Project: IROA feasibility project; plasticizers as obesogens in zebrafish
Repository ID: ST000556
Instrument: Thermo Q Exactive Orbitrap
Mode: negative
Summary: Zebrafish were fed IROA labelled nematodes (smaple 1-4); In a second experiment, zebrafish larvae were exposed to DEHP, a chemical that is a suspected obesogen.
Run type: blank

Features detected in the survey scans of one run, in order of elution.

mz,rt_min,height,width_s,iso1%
91.030,8.64,5.7e3,13,-
175.098,8.64,1.5e4,10,-
87.019,8.64,6.2e3,9,-
86.024,8.64,5.6e3,7,-
72.992,8.65,1.3e4,14,-
78.958,8.65,1.1e4,9,-
361.224,8.65,2.2e4,2,31
90.999,8.65,1.2e4,8,-
92.007,8.67,3.7e4,2,-
429.210,8.74,5.8e3,3,-
187.097,8.74,8.9e3,6,-
261.135,8.74,6.7e3,2,-
178.978,8.74,7.4e3,4,-
82.029,8.74,6.6e3,1,-
217.108,8.75,1.1e4,3,-
239.054,8.75,1.1e4,4,-
92.007,8.76,3.8e4,4,-
228.994,8.76,1.7e4,21,-
481.266,8.77,1.0e4,2,-
172.070,8.77,1.0e4,5,-
112.999,8.77,2.7e4,9,-
157.087,8.77,1.1e4,14,-
127.077,8.78,8.7e3,6,-
103.014,8.78,9.6e3,28,-
146.924,8.78,5.5e3,2,-
94.925,8.79,6.3e3,3,-
92.025,8.79,2.3e4,30,-
75.008,8.79,1.2e4,40,-
86.024,8.79,6.9e3,1,-
96.960,8.80,2.7e4,157,-
481.265,8.82,1.1e4,2,-
234.912,8.82,5.4e3,3,-
112.989,8.82,1.4e4,2,-
231.931,8.84,1.2e4,82,-
92.007,8.85,3.9e4,6,-
178.978,8.85,6.7e3,3,-
361.223,8.86,6.4e3,2,-
201.114,8.88,1.1e4,3,-
172.941,8.88,7.6e3,1,-
259.118,8.89,8.1e3,2,-
261.135,8.90,3.3e4,2,17
198.894,8.91,8.2e3,3,-
576.864,8.91,7.5e3,1,-
90.999,8.92,8.8e3,3,-
508.876,8.93,8.9e3,37,-
144.992,8.93,6.9e3,4,-
121.040,8.93,5.4e3,2,-
112.989,8.93,1.7e4,2,-
361.223,8.94,2.3e4,3,26
78.958,8.97,9.4e3,3,-
90.998,8.97,1.1e4,6,-
243.946,8.99,8.3e3,21,-
92.007,9.01,3.6e4,3,-
231.124,9.01,8.1e3,3,-
163.063,9.01,6.9e3,12,-
429.211,9.02,1.1e4,5,-
188.933,9.02,6.3e3,2,-
173.082,9.03,8.5e3,5,-
82.971,9.03,9.6e3,16,-
151.040,9.04,8.3e3,7,-
240.928,9.04,6.8e3,13,-
107.044,9.04,5.9e3,1,-
92.007,9.05,3.7e4,2,-
121.052,9.05,5.6e3,3,-
78.958,9.06,1.1e4,5,-
92.007,9.06,3.7e4,3,-
238.878,9.06,5.7e3,6,-
90.998,9.07,9.3e3,2,-
112.955,9.07,5.7e3,43,-
198.894,9.08,6.9e3,5,-
130.041,9.10,9.1e3,5,-
148.052,9.10,6.9e3,5,-
118.041,9.10,6.4e3,1,-
112.989,9.11,1.7e4,9,-
149.024,9.11,1.3e4,15,-
226.966,9.12,9.1e3,17,-
576.863,9.13,5.8e3,4,-
126.881,9.13,6.5e3,4,-
131.036,9.13,5.9e3,2,-
112.999,9.14,2.7e4,16,-
78.958,9.14,9.4e3,5,-
99.020,9.14,7.1e3,3,-
82.029,9.17,5.7e3,2,-
165.019,9.19,9.8e3,23,-
90.998,9.20,8.7e3,7,-
394.891,9.21,6.2e3,6,-
166.924,9.22,3.0e4,232,-
232.914,9.22,1.7e4,182,-
160.976,9.22,9.2e3,11,-
252.136,9.22,8.2e3,2,-
130.966,9.22,7.7e3,16,-
152.047,9.22,6.6e3,2,-
154.898,9.22,6.6e3,1,-
172.941,9.22,6.3e3,2,-
157.012,9.22,6.2e3,1,-
234.912,9.22,5.8e3,1,-
154.928,9.22,5.8e3,5,-
155.991,9.22,5.5e3,1,-
243.124,9.23,2.1e4,2,8
271.050,9.23,1.6e4,3,-
253.145,9.23,1.1e4,3,-
277.067,9.23,1.1e4,3,-
92.007,9.24,4.2e4,5,-
84.009,9.24,1.0e4,13,-
78.958,9.24,9.8e3,5,-
339.037,9.24,5.6e3,2,-
134.036,9.25,9.4e3,7,-
92.928,9.25,9.4e3,24,-
98.024,9.26,8.8e3,19,-
576.863,9.26,6.1e3,8,-
143.071,9.27,5.6e3,1,-
182.896,9.29,5.7e3,3,-
154.974,9.29,7.2e3,2,-
136.910,9.29,6.9e3,13,-
131.036,9.29,6.1e3,4,-
95.025,9.29,5.7e3,3,-
148.052,9.29,5.5e3,2,-
90.999,9.30,8.2e3,2,-
112.989,9.30,1.8e4,11,-
145.087,9.31,1.7e4,12,-
148.950,9.32,5.5e3,1,-
310.930,9.32,4.1e4,259,-
78.958,9.32,1.0e4,7,-
100.004,9.35,1.3e4,43,-
232.944,9.35,6.4e3,1,-
199.098,9.38,1.4e4,3,-
243.124,9.38,1.1e4,2,-
172.868,9.39,7.1e3,11,-
92.007,9.41,3.8e4,10,-
112.999,9.41,2.6e4,4,-
72.992,9.41,6.0e3,1,-
576.863,9.43,5.7e3,3,-
92.025,9.44,1.9e4,39,-
243.124,9.44,1.0e4,2,-
131.035,9.45,5.4e3,2,-
82.971,9.46,1.2e4,29,-
78.958,9.46,9.3e3,7,-
218.965,9.46,8.2e3,2,-
154.974,9.47,6.0e3,3,-
112.989,9.48,1.8e4,3,-
343.213,9.49,2.9e4,5,19
169.087,9.49,6.5e3,5,-
436.877,9.49,5.5e3,1,-
227.092,9.50,2.8e4,3,17
116.928,9.52,5.5e3,2,-
234.912,9.52,5.5e3,5,-
90.999,9.53,1.0e4,8,-
136.910,9.53,8.2e3,14,-
78.958,9.53,9.8e3,12,-
240.928,9.55,6.1e3,3,-
91.030,9.57,6.3e3,3,-
90.999,9.59,1.1e4,8,-
92.007,9.59,4.2e4,3,-
112.989,9.59,1.9e4,5,-
243.124,9.59,1.1e4,2,-
127.051,9.61,5.5e3,2,-
89.024,9.62,1.3e4,12,-
128.975,9.62,9.0e3,2,-
394.890,9.63,6.0e3,7,-
156.975,9.64,5.7e3,3,-
92.007,9.64,3.4e4,3,-
171.103,9.64,2.1e4,14,-
170.871,9.64,1.2e4,41,-
159.979,9.64,6.5e3,5,-
145.051,9.64,6.0e3,1,-
115.015,9.65,5.9e3,2,-
343.213,9.66,1.3e4,2,-
219.893,9.66,1.2e4,2,-
550.863,9.66,5.6e3,3,-
112.989,9.67,1.6e4,1,-
199.097,9.70,7.1e3,2,-
237.113,9.70,3.1e4,3,12
259.876,9.70,6.4e3,3,-
234.912,9.70,5.7e3,2,-
159.103,9.71,2.7e4,3,-
90.999,9.71,1.1e4,3,-
189.113,9.71,1.2e4,14,-
193.090,9.73,7.7e3,4,-
198.894,9.73,7.2e3,3,-
128.975,9.73,6.6e3,1,-
113.016,9.73,6.3e3,51,-
78.958,9.73,8.4e3,2,-
504.866,9.74,5.5e3,1,-
78.958,9.77,9.5e3,7,-
82.971,9.78,9.1e3,13,-
309.101,9.78,8.8e3,2,-
300.902,9.78,9.2e3,31,-
91.030,9.81,5.4e3,4,-
127.077,9.82,7.4e3,5,-
394.891,9.82,6.8e3,6,-
94.925,9.85,5.8e3,5,-
154.974,9.85,5.4e3,4,-
259.876,9.85,6.3e3,5,-
103.014,9.86,6.0e3,4,-
223.095,9.86,1.3e4,2,-
92.007,9.88,4.0e4,9,-
128.975,9.88,1.2e4,1,-
112.999,9.88,2.9e4,12,-
114.019,9.89,7.0e3,3,-
82.971,9.89,1.0e4,8,-
